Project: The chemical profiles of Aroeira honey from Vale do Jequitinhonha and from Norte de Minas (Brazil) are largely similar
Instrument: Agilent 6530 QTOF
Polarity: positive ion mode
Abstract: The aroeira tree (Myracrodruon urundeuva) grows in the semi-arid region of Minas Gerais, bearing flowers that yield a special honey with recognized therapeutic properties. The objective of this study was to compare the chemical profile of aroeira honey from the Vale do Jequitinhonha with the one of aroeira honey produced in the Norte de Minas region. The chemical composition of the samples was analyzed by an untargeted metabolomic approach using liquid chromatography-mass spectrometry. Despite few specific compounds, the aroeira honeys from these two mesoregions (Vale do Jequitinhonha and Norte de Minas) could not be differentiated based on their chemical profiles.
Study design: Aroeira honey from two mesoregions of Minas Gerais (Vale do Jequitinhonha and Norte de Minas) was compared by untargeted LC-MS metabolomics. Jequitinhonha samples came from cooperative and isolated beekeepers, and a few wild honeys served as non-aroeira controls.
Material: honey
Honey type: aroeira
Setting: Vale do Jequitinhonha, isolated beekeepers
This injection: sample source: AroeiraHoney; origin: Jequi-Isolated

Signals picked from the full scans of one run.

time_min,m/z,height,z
6.42,109.029,1.1e3,-
6.44,138.964,1.6e3,-
6.44,136.074,9.5e2,-
6.44,216.982,9.2e2,-
6.45,137.965,1.7e3,-
6.45,382.148,1.1e3,-
6.46,234.151,1.1e3,-
6.46,120.906,1.1e3,-
6.46,153.139,1.1e3,-
6.47,102.944,1.1e3,-
6.49,121.029,2.0e3,-
6.49,207.034,9.1e2,-
6.51,122.096,2.9e3,-
6.51,162.131,1.4e3,-
6.51,105.037,9.9e2,-
6.51,124.961,8.8e2,-
6.51,652.245,2.8e3,1
6.51,297.239,1.4e3,-
6.51,150.092,1.2e3,-
6.51,122.970,1.1e3,-
6.51,293.174,9.6e2,-
6.51,388.076,9.3e2,-
6.51,502.010,8.8e2,-
6.51,441.802,8.8e2,-
6.52,127.036,2.2e3,-
6.52,218.080,1.5e3,-
6.52,129.104,1.5e3,-
6.52,132.102,1.4e3,-
6.53,133.928,2.1e3,-
6.53,402.063,2.0e3,-
6.53,170.997,1.3e3,-
6.53,143.058,1.3e3,-
6.53,204.033,1.1e3,-
6.53,250.109,1.1e3,-
6.53,190.085,1.0e3,-
6.54,162.091,2.6e3,-
6.54,140.955,1.2e3,-
6.54,386.085,1.1e3,-
6.55,276.054,1.7e3,-
6.55,202.083,1.2e3,-
6.55,220.098,1.0e3,-
6.55,175.917,9.7e2,-
6.55,152.979,9.3e2,-
6.55,126.951,9.0e2,-
6.56,464.062,2.2e3,-
6.56,331.145,1.4e3,-
6.56,424.044,9.9e2,-
6.56,174.092,9.5e2,-
6.56,236.147,9.4e2,-
6.56,244.098,1.3e3,-
6.56,412.091,1.2e3,-
6.56,185.112,9.7e2,-
6.56,388.081,9.4e2,-
6.57,127.039,2.3e3,-
6.57,709.191,1.2e3,-
6.57,207.033,1.0e3,-
6.58,280.117,2.1e3,-
6.58,298.128,1.4e3,-
6.58,373.106,1.3e3,-
6.58,699.232,1.2e3,-
6.59,268.118,1.6e3,-
6.59,222.111,1.5e3,-
6.59,333.111,1.3e3,-
6.59,150.090,1.3e3,-
6.59,109.029,1.1e3,-
6.59,230.079,1.1e3,-
6.59,126.968,9.1e2,-
6.60,418.038,1.8e3,-
6.60,144.080,1.6e3,-
6.60,204.101,1.5e3,-
6.60,382.060,1.4e3,-
6.60,264.054,1.3e3,-
6.60,731.168,1.2e3,-
6.60,133.084,1.2e3,-
6.61,405.173,1.6e3,-
6.61,292.025,1.5e3,-
6.61,163.126,1.1e3,-
6.61,715.199,1.0e3,-
6.61,517.180,9.2e2,-
6.61,855.268,8.7e2,-
6.61,332.111,3.3e3,-
6.61,255.983,2.8e3,-
6.61,528.147,2.2e3,-
6.61,529.152,2.2e3,1
6.61,353.134,2.0e3,-
6.61,470.165,1.6e3,1
6.61,553.149,1.3e3,-
6.61,228.103,1.2e3,-
6.61,232.098,1.1e3,-
6.61,527.161,9.4e2,-
6.62,693.218,2.9e3,1
6.62,302.011,2.6e3,-
6.62,520.203,2.2e3,1
6.62,385.085,1.9e3,-
6.62,117.058,1.7e3,-
6.62,387.163,1.0e3,-
6.62,421.061,8.8e2,-
6.63,148.076,3.4e3,-
6.63,106.069,3.3e3,-
6.63,418.034,2.0e3,-
